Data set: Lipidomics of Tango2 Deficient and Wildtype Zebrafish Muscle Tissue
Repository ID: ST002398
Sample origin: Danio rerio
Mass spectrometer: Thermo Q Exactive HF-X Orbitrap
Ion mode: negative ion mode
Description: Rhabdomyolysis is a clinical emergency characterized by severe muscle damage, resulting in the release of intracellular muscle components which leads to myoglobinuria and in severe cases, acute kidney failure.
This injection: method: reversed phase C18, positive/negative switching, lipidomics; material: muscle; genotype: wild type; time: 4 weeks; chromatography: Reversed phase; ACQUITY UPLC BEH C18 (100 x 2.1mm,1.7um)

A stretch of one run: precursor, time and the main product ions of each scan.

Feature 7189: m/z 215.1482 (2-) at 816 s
55.4869	68
56.1589	65
60.5913	90
68.3344	67
76.1170	72
116.9948	93
125.8724	999
126.8812	76
128.9950	206
153.1277	141
154.9474	79
157.8627	199
159.0424	189
166.9926	464
182.8595	916
186.9994	73
194.9872	785
195.0068	222
197.1170	102
201.8670	72
219.0594	158
219.0848	190

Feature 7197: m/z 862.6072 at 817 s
213.0142	575
218.9672	999
440.9537	205
442.7707	260

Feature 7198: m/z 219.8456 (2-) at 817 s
60.9445	6
159.8932	6
160.8417	46
166.8656	7
184.8760	14
201.8346	26
201.8793	10
202.8867	12
219.8455	999

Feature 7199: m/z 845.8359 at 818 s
59.0130	86
60.9446	245
60.9477	105
78.9581	127
218.7903	94
301.7086	290
330.8302	90
331.0512	95
701.9857	170
845.8304	999

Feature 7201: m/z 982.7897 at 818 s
120.0703	60
212.9623	60
281.2488	999
283.2658	457
381.9239	69
402.7978	64
532.3446	67
703.0006	111
972.6304	70

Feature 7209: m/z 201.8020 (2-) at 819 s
159.8931	53
164.8357	999
166.8327	308
201.8019	839
215.1191	30

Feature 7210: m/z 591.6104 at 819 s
60.9448	61
60.9481	69
152.9953	49
265.3293	35
301.7062	105
362.1876	36
372.2421	34
497.0481	36
530.9877	32
591.6099	999

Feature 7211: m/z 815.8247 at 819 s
60.9497	171
65.0547	60
100.0784	75
215.0162	819
215.0426	258
226.9600	61
272.1097	66
412.1515	73
450.0274	67
591.4927	77
815.8254	999

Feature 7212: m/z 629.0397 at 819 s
60.9466	34
61.9878	14
65.9265	11
139.8385	12
347.0149	16
420.8749	13
460.9988	17
586.3130	14
609.0416	24
629.0390	999

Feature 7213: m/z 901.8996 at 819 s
88.0712	265
190.9425	269
389.0505	315
524.5023	246
843.8492	999
883.8964	346
901.8930	319

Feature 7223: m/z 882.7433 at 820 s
71.0127	442
78.9580	190
89.0235	985
101.0235	407
102.1266	65
113.0236	217
119.0340	302
159.9123	79
174.0593	70
185.9598	78
280.2661	91
281.2491	999
291.9005	70
301.7100	113
393.4100	99
421.4069	193
616.3350	74
654.4517	86
702.4860	184
702.6819	139
849.0878	74
882.7459	103

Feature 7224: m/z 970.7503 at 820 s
279.2332	999
281.2483	176
289.3193	86
423.4225	361
545.1922	78
561.4587	101
739.6004	104
824.9707	97

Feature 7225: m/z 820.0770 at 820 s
60.9418	245
142.0194	131
218.9847	136
281.2484	139
329.1876	131
414.8577	145
576.5568	120
639.5523	158
701.5170	317
820.0777	999

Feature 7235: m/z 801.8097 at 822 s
60.9454	98
60.9485	56
88.9262	52
168.0412	68
801.8090	999

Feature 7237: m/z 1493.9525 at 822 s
128.8943	65
152.9955	851
153.0390	65
215.0978	69
277.1882	76
277.2177	999
279.2329	869
281.2477	218
305.2477	75
307.2041	59
327.2300	76
369.9504	67
413.2095	182
415.2249	108
694.9514	63
709.5444	216
796.4609	68
917.8081	73
1275.5586	64

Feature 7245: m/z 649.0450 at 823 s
56.0299	11
60.9493	18
60.9523	25
213.0148	34
331.1880	12
347.0133	32
367.0184	30
387.0259	22
392.3880	18
421.7286	12
435.0222	167
502.1524	14
580.0521	24
629.0426	33
649.0460	999

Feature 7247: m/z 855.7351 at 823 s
60.9492	42
60.9524	49
78.9580	999
100.9249	31
168.0428	623
281.2487	58
708.6285	38
708.8516	66
733.6318	40
777.5461	32
855.7354	278

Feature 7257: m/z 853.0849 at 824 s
60.9453	258
213.0140	183
218.8363	141
283.2609	137
381.2613	144
424.7660	146
702.5833	181
702.7025	197
853.0864	999

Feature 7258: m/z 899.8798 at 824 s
134.9038	62
152.9224	54
179.0881	58
215.0434	999
253.9996	60
281.2491	216
282.2544	72
452.3459	66
830.9485	60
899.8796	209

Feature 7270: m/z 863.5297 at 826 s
60.9448	765
180.8513	555
213.0156	999
395.3570	445
489.8337	443
555.3055	491
701.2707	629

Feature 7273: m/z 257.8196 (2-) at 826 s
219.8455	475
221.8424	999
257.8192	31

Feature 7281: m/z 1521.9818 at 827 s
105.8517	46
135.2558	54
140.9006	53
146.3882	55
152.9952	872
215.1567	794
277.2178	473
279.2023	72
279.2332	999
281.2463	177
305.2468	163
307.2617	189
327.2303	133
357.7712	52
391.2274	56
413.2067	119
415.2237	204
431.2173	63
433.2368	69
581.5522	52
743.4620	68

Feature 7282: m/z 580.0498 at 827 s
58.9064	6
60.9473	18
91.0174	6
161.9920	7
347.0275	9
347.6572	6
367.0354	97
378.0704	6
418.3568	6
491.0480	19
559.0358	17
560.0443	16
580.0500	999

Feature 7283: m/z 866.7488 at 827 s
60.9469	387
71.0129	453
89.0235	999
101.0233	512
107.1092	104
113.0235	323
119.0346	307
160.9598	131
268.0028	111
287.2435	114
301.7108	160
304.1451	110
364.1558	124
703.3551	166
858.1069	134

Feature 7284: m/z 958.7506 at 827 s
88.9517	103
106.1303	79
281.2492	999
409.4061	283
520.5624	101
703.1262	210
901.6995	99

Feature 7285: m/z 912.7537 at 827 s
71.0128	428
89.0232	999
101.0233	617
113.0236	460
119.1394	330
142.9677	371
166.1692	318
180.0336	433
526.0801	335
602.0651	371
703.0658	748
739.9454	393

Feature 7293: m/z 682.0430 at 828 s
60.9442	42
60.9474	81
73.9562	36
92.9947	36
116.0535	35
143.0113	292
158.2004	33
213.0146	370
229.0087	56
239.0109	62
453.0333	999
616.0771	44
650.0529	116
682.0429	548

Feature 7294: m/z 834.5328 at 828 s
60.9494	98
65.0402	72
78.9580	299
118.8576	63
121.8592	64
152.9956	450
283.2657	999
301.7062	308
327.2334	122
419.2564	170
437.2688	74
444.7556	72
609.7991	64
708.6026	72
708.8004	181

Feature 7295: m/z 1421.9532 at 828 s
152.9954	828
218.9498	236
218.9744	264
227.2024	123
244.8563	105
253.2174	811
255.2329	112
259.1811	114
277.2176	640
279.2331	999
281.2459	354
337.8930	103
389.2091	115
413.2105	144
415.2247	215

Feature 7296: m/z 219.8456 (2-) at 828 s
159.8933	7
160.8416	50
166.8661	8
184.8761	12
201.8351	27
201.8804	12
202.8865	14
219.8455	999

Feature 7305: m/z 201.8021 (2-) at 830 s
159.8931	51
164.8356	999
166.8327	318
201.8019	868
215.0237	32

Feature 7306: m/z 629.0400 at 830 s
60.9454	26
60.9488	28
213.0150	19
286.1838	14
307.2343	15
372.1854	14
472.4833	14
521.0229	16
609.0342	17
629.0394	999

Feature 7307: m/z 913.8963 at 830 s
295.0377	282
384.0997	248
509.4115	245
702.1808	463
913.8957	999

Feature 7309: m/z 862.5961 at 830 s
60.9429	999
129.0220	353
213.0146	873
223.0038	361
259.8123	403
638.8497	352
644.5971	337
702.6943	411

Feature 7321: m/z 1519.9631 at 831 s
131.7450	120
152.9955	613
183.3110	110
197.6478	101
277.2146	506
278.2200	145
279.2336	999
281.2467	282
301.6494	183
305.2449	155
413.2045	143
415.2233	122
463.3469	112
514.1867	124
520.0556	107
709.9381	231

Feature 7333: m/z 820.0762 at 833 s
60.9426	419
83.7956	142
129.8035	138
201.3441	151
273.7346	153
820.0770	999

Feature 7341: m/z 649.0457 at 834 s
60.9511	28
116.1403	12
169.8353	13
213.0145	27
347.0132	26
367.0184	26
387.0277	26
435.0230	205
496.8538	13
580.0471	27
629.0396	36
649.0458	999

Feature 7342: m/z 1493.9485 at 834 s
146.9238	146
152.9959	712
270.9190	154
277.2179	999
279.2304	633
281.2480	201
622.9891	156
702.0803	271
1152.2283	168

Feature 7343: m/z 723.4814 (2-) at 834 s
152.9952	297
218.1497	56
277.2180	594
278.2211	109
279.2334	999
280.2364	141
281.2491	693
282.2519	81
413.2090	56
415.2271	101

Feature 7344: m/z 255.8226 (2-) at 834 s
219.8455	999

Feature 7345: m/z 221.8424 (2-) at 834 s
99.9249	5
118.8989	8
141.8673	7
154.9920	6
161.8934	5
162.8386	86
176.8367	69
176.9043	6
177.0346	5
177.9127	5
184.8774	6
186.8727	9
201.8788	5
202.8868	5
203.8315	23
203.8751	11
204.8841	13
218.8965	13
219.8459	10
221.8424	999

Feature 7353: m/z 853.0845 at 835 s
60.9490	428
183.0871	165
196.0580	131
213.0154	292
519.6986	160
701.0743	263
795.7197	194
853.0924	999

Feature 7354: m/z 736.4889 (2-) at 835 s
152.9952	347
253.2164	48
255.2323	49
277.2177	577
278.2233	105
279.2333	999
280.2363	163
281.2489	544
282.2499	86
301.6535	35
303.2325	32
305.2489	341
306.2497	73
307.2645	215
413.2090	65
415.2231	85

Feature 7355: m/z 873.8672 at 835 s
60.9419	114
60.9450	188
117.0776	120
125.1477	101
611.5008	103
701.6904	203
855.8557	148
873.8673	999

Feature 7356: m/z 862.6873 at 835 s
60.9463	999
61.0818	326
213.0156	892
648.9572	318
701.3312	561
786.1166	347

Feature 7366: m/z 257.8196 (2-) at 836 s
219.8455	458
221.8424	999

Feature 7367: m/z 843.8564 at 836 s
60.9492	196
118.0463	64
199.7930	70
231.8089	65
294.2115	67
301.7048	162
701.9597	135
843.8586	999

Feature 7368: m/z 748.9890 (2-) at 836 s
152.9952	368
215.5727	290
277.2176	208
278.2183	36
279.2333	999
280.2374	188
281.2493	681
282.2505	109
283.2616	106
284.2709	37
301.6543	32
303.2324	32
305.2489	120
307.2632	61
327.2307	81
329.2492	39
415.2246	109
417.2358	41

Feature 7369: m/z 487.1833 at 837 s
59.0720	37
73.0397	599
85.0396	76
173.0582	84
240.2798	39
259.1066	999
426.9818	49
430.4565	44
487.1834	567

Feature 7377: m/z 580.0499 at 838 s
52.0396	6
60.9532	14
82.9386	6
343.6710	6
347.0277	7
367.0356	89
432.0158	8
471.0327	7
491.0472	17
559.0374	15
560.0432	13
580.0501	999

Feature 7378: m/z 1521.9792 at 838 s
139.8548	121
152.9952	812
219.0743	205
219.0977	227
277.2156	504
279.2336	999
280.2348	122
281.2458	357
305.2469	224
307.2659	155
374.4284	127
415.2245	132
449.0550	130
489.3080	151
842.6743	132
889.2844	128
1214.7581	150
1257.6709	146

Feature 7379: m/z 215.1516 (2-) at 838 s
59.0127	46
60.9467	133
61.9873	50
110.3510	49
116.9946	63
124.8473	48
125.8724	999
126.8800	87
128.9950	190
147.8934	48
149.0007	62
151.0154	45
153.1274	120
157.8628	245
159.0419	105
164.9960	48
166.9925	250
171.1010	68
182.8596	674
194.9872	388
195.0066	109
197.1183	79

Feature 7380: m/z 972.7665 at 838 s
85.9053	93
255.2329	999
281.2503	444
308.8640	94
423.4245	125
449.4380	300
703.2603	178
937.9103	108

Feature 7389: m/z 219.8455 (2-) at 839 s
60.9446	5
143.8983	6
159.8934	8
160.8416	56
184.8763	10
201.8343	14
201.8811	10
202.8870	16
219.8456	999

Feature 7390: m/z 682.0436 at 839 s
59.0493	33
60.9504	103
92.9950	34
142.1361	34
143.0109	190
213.0144	377
229.0091	57
239.0115	71
260.2785	34
263.2957	38
275.8142	31
373.0696	35
402.2136	35
453.0338	999
458.1516	31
462.3886	35
557.2818	36
650.0543	120
682.0450	521

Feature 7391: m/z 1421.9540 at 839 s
152.9953	730
210.8868	67
215.0286	228
215.0542	999
223.9265	77
253.2179	476
277.2172	415
279.2334	600
281.2495	343
389.2094	134
413.2080	138
415.2238	100
474.2802	96
885.8928	80
944.2288	91

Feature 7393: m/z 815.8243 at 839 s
60.9412	216
60.9442	229
65.9379	110
279.3272	140
301.7111	150
641.7493	143
702.6893	255
725.6641	141
815.8276	999

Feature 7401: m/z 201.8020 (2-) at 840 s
159.8933	39
164.8357	999
166.8328	312
201.8019	803

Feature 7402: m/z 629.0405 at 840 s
60.9480	26
301.7041	45
380.0573	12
388.0409	13
463.2137	14
481.0049	14
585.3251	13
609.0339	31
629.0395	999

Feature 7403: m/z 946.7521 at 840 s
69.9441	69
80.8920	54
149.9846	52
253.0158	56
255.2334	999
423.4194	320
702.9488	109
789.3442	57

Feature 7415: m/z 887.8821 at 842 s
255.2331	999
256.2372	384
340.3427	130
420.1088	154
423.4228	177
673.8247	133
701.8759	221
887.8831	479

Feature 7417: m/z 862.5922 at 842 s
60.9421	970
70.0114	324
98.1090	345
213.0149	712
301.7069	999
465.5387	351
702.0459	521

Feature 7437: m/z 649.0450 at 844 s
54.9994	9
60.9450	21
213.0143	25
347.0132	19
387.0266	19
395.0061	13
434.0311	16
435.0231	180
455.5547	11
517.5732	12
521.0214	15
580.0522	21
629.0352	47
649.0460	999
